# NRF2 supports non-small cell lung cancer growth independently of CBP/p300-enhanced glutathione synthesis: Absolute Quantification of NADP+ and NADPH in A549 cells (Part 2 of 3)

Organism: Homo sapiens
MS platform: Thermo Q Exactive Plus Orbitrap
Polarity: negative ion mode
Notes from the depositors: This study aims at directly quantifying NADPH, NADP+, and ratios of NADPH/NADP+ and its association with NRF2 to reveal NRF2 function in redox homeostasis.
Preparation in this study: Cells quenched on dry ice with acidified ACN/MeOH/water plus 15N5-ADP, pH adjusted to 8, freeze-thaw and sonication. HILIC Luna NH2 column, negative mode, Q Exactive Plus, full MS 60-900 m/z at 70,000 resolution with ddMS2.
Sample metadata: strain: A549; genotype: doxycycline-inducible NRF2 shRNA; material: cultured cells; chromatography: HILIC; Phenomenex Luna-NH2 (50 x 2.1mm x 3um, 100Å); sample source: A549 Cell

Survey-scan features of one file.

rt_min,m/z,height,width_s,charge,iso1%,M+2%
3.52,216.903,1.5e5,2,-,-,-
3.52,255.114,1.2e5,2,-,-,-
3.52,564.834,1.1e5,2,-,-,-
3.52,262.925,1.0e5,13,-,-,-
3.52,432.825,9.6e4,2,-,-,-
3.52,401.078,9.6e4,3,-,-,-
3.52,88.988,9.0e4,3,-,-,-
3.52,333.092,7.6e4,2,-,-,-
3.52,582.846,6.7e4,2,-,-,-
3.52,311.169,6.2e4,5,-,-,-
3.52,174.940,6.1e4,6,-,-,-
3.53,306.077,5.8e5,2,1,12,-
3.53,291.031,8.8e4,2,-,-,-
3.53,101.025,1.2e6,2,1,4,-
3.53,73.030,4.3e5,11,-,-,-
3.53,195.051,3.0e5,2,-,-,-
3.53,147.030,1.9e5,4,-,-,-
3.53,179.056,1.6e5,2,-,-,-
3.53,396.957,6.9e4,2,-,-,-
3.53,365.054,6.9e4,3,2,44,-
3.54,208.935,5.2e5,2,-,-,-
3.54,132.982,4.1e5,6,-,-,-
3.54,210.932,2.1e5,3,-,-,-
3.54,358.944,2.0e5,9,-,-,-
3.54,288.909,7.6e4,1,-,-,-
3.54,209.934,6.6e4,2,-,-,-
3.55,286.912,1.4e5,2,-,-,-
3.55,161.046,1.0e5,4,-,-,-
3.55,175.061,8.4e4,6,-,-,-
3.55,418.882,7.1e4,4,-,-,-
3.55,76.970,2.8e5,4,-,-,-
3.56,61.989,1.5e6,13,-,-,-
3.57,155.002,3.4e5,5,-,-,-
3.57,89.025,2.3e5,9,-,-,-
3.57,202.026,9.9e4,15,-,-,-
3.57,99.926,2.6e5,4,-,-,-
3.57,440.948,1.0e5,9,-,-,-
3.57,434.930,9.0e4,10,-,-,-
3.57,206.980,7.3e4,21,-,-,-
3.58,175.043,9.3e5,2,-,-,-
3.58,154.941,1.1e5,6,-,-,-
3.58,193.054,8.2e4,5,-,-,-
3.59,132.982,4.8e5,12,-,-,-
3.60,99.926,3.4e5,1,-,-,-
3.61,165.020,4.7e5,8,1,9,-
3.61,360.977,1.4e5,12,-,-,-
3.61,76.970,3.2e5,2,-,-,-
3.61,83.025,2.0e5,9,-,-,-
3.62,172.950,7.5e4,8,-,-,-
3.62,155.947,1.6e6,8,-,-,-
3.62,160.977,1.2e5,43,-,-,-
3.62,359.015,6.2e4,10,-,-,-
3.63,76.970,3.4e5,3,-,-,-
3.63,94.981,1.1e6,10,-,-,-
3.63,375.996,1.3e5,12,-,-,-
3.63,179.035,1.2e5,3,-,-,-
3.63,357.062,6.7e4,6,-,-,-
3.64,100.926,2.5e5,2,-,-,-
3.64,117.929,1.0e6,2,-,-,-
3.64,187.010,7.4e4,17,-,-,-
3.65,114.934,4.8e5,2,-,-,-
3.65,118.927,2.8e5,2,-,-,-
3.66,274.881,4.8e5,5,-,-,-
3.66,270.889,2.6e5,5,-,-,-
3.66,428.838,8.9e4,5,-,-,-
3.66,192.912,1.1e6,4,-,-,-
3.66,196.904,1.0e6,4,-,-,-
3.66,177.903,7.4e5,3,-,-,-
3.66,177.896,3.9e5,4,1,7,8
3.66,159.893,2.9e5,4,-,-,-
3.66,101.925,1.1e5,3,-,-,-
3.66,275.880,7.4e4,4,-,-,-
3.67,117.929,1.3e6,3,1,7,-
3.67,100.926,4.1e5,3,1,6,-
3.67,158.939,2.7e5,3,-,-,-
3.67,97.932,1.8e5,4,-,-,-
3.67,174.901,1.4e5,4,-,-,-
3.67,134.895,1.0e5,4,-,-,-
3.67,178.903,9.6e4,5,-,-,-
3.67,290.894,8.3e4,4,-,-,-
3.67,178.893,7.1e4,5,-,-,-
3.68,273.883,1.1e6,5,1,6,-
3.68,350.861,7.0e5,5,1,27,18
3.68,114.934,4.8e5,2,-,-,-
3.68,310.990,6.6e4,4,-,-,-
3.68,73.030,3.8e5,1,-,-,-
3.69,82.954,5.3e5,4,-,-,-
3.69,247.057,9.3e4,3,-,-,-
3.71,142.021,1.5e6,4,-,-,-
3.71,175.043,1.0e6,6,-,-,-
3.71,181.015,5.5e5,6,1,9,-
3.72,76.970,3.3e5,3,-,-,-
3.72,93.035,1.8e5,6,1,8,-
3.72,195.030,1.7e5,8,-,-,-
3.72,107.051,6.6e4,7,-,-,-
3.72,82.954,5.2e5,2,-,-,-
3.72,141.012,2.8e5,7,-,-,-
3.73,60.017,1.9e6,1,1,4,-
3.73,175.043,1.0e6,1,-,-,-
3.74,83.025,2.0e5,4,-,-,-
